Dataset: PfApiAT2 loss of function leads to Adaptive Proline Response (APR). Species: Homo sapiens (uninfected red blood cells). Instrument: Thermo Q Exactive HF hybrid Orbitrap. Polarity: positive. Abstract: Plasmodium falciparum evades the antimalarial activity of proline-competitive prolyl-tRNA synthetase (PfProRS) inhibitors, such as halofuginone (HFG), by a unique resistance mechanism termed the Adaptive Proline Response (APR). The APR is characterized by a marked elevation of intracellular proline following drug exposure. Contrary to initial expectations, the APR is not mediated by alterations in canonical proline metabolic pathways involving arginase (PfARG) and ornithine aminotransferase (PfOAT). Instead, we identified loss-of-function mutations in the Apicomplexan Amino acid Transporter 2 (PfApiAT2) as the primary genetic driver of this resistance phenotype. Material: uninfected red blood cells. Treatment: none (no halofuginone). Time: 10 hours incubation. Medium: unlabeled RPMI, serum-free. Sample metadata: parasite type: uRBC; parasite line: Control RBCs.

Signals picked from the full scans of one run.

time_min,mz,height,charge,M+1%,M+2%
7.08,90.296,6.6e5,-,-,-
7.08,397.332,2.3e5,-,-,-
7.08,90.183,6.6e5,-,-,-
7.10,184.073,2.7e6,-,-,-
7.10,290.138,1.1e6,1,18,-
7.10,797.651,7.1e5,1,55,-
7.10,87.294,5.0e5,-,-,-
7.10,678.468,4.3e5,-,-,-
7.10,116.082,3.4e5,-,-,-
7.10,608.385,2.7e5,1,30,-
7.10,758.567,7.7e5,1,42,-
7.10,760.583,7.3e5,1,50,-
7.10,782.567,2.7e5,1,54,-
7.12,773.651,3.3e5,1,40,-
7.13,130.159,2.4e6,-,-,-
7.13,176.066,2.1e6,1,8,-
7.13,783.635,1.7e6,1,52,-
7.13,150.058,1.6e6,1,7,-
7.13,616.175,2.8e5,1,43,14
7.14,759.635,1.8e6,1,53,14
7.14,192.159,8.7e5,1,11,-
7.14,781.618,4.0e5,1,43,-
7.14,220.119,3.3e5,1,14,-
7.14,268.072,2.5e5,-,-,-
7.15,124.087,6.7e5,-,-,-
7.16,757.620,2.2e6,1,45,-
7.16,83.060,4.5e5,-,-,-
7.16,118.123,2.9e5,-,-,-
7.16,779.602,3.4e5,1,59,-
7.16,72.081,3.0e5,-,-,-
7.17,102.128,1.3e6,-,-,-
7.17,104.053,1.3e6,1,6,-
7.17,124.087,7.4e5,-,-,-
7.17,100.112,2.6e5,-,-,-
7.18,203.223,1.5e6,1,12,-
7.18,129.139,6.6e5,-,-,-
7.18,118.065,6.0e5,-,-,-
7.18,745.620,2.2e5,-,-,-
7.18,151.061,6.1e5,-,-,-
7.18,228.097,2.9e5,-,-,-
7.18,75.093,2.2e5,-,-,-
7.19,194.022,9.1e5,1,6,7
7.20,292.132,9.6e5,1,15,-
7.20,672.420,3.4e5,-,-,-
7.20,72.081,2.8e5,-,-,-
7.20,666.433,2.9e5,1,40,13
7.21,650.438,1.2e6,1,41,11
7.21,122.081,5.5e5,-,-,-
7.21,760.583,1.0e6,1,55,17
7.21,758.567,8.6e5,-,-,-
7.21,786.598,5.6e5,-,-,-
7.21,782.567,5.4e5,1,50,-
7.21,784.581,3.4e5,-,-,-
7.21,788.614,3.3e5,1,44,-
7.21,734.617,2.3e5,-,-,-
7.22,753.585,2.0e6,1,45,12
7.23,751.570,1.2e6,1,49,-
7.23,728.574,4.9e5,-,-,-
7.23,81.288,4.5e5,-,-,-
7.23,329.142,2.9e5,-,-,-
7.23,357.301,2.3e5,2,35,-
7.23,706.588,2.6e6,1,25,-
7.23,122.081,6.7e5,-,-,-
7.23,81.064,3.1e5,-,-,-
7.23,315.263,2.5e5,-,-,-
7.24,276.101,1.1e6,1,8,3
7.24,760.583,1.1e6,1,52,-
7.24,786.598,5.6e5,1,49,-
7.24,782.567,4.8e5,1,53,-
7.24,759.570,3.5e5,-,-,-
7.24,788.612,3.1e5,1,57,-
7.25,75.100,8.4e5,-,-,-
7.26,278.116,2.1e6,1,11,4
7.26,717.589,2.0e6,1,48,13
7.26,260.124,7.4e5,1,12,-
7.26,739.571,3.3e5,1,62,-
7.26,78.172,1.0e6,-,-,-
7.27,78.284,6.2e5,-,-,-
7.27,715.572,2.8e5,1,40,-
7.28,741.527,4.3e5,-,-,-
7.28,78.172,2.2e6,-,-,-
7.28,80.615,6.1e5,-,-,-
7.28,125.000,3.3e5,-,-,-
7.28,80.615,2.8e5,-,-,-
7.29,185.077,2.6e5,-,-,-
7.29,206.103,4.2e5,-,-,-
7.29,80.727,2.8e5,-,-,-
7.29,783.513,2.8e5,-,-,-
7.30,78.285,2.4e6,-,-,-
7.30,78.284,1.0e6,-,-,-
7.30,78.397,4.8e5,-,-,-
7.30,175.891,3.4e5,-,-,-
7.30,719.569,3.3e5,1,40,-
7.31,677.555,3.6e5,1,42,-
7.31,80.948,3.0e5,-,-,-
7.31,685.563,3.0e5,1,43,-
7.31,726.056,1.3e6,1,21,-
7.31,343.285,1.1e6,2,55,-
7.32,80.616,1.1e6,-,-,-
7.32,794.044,4.4e5,-,-,-
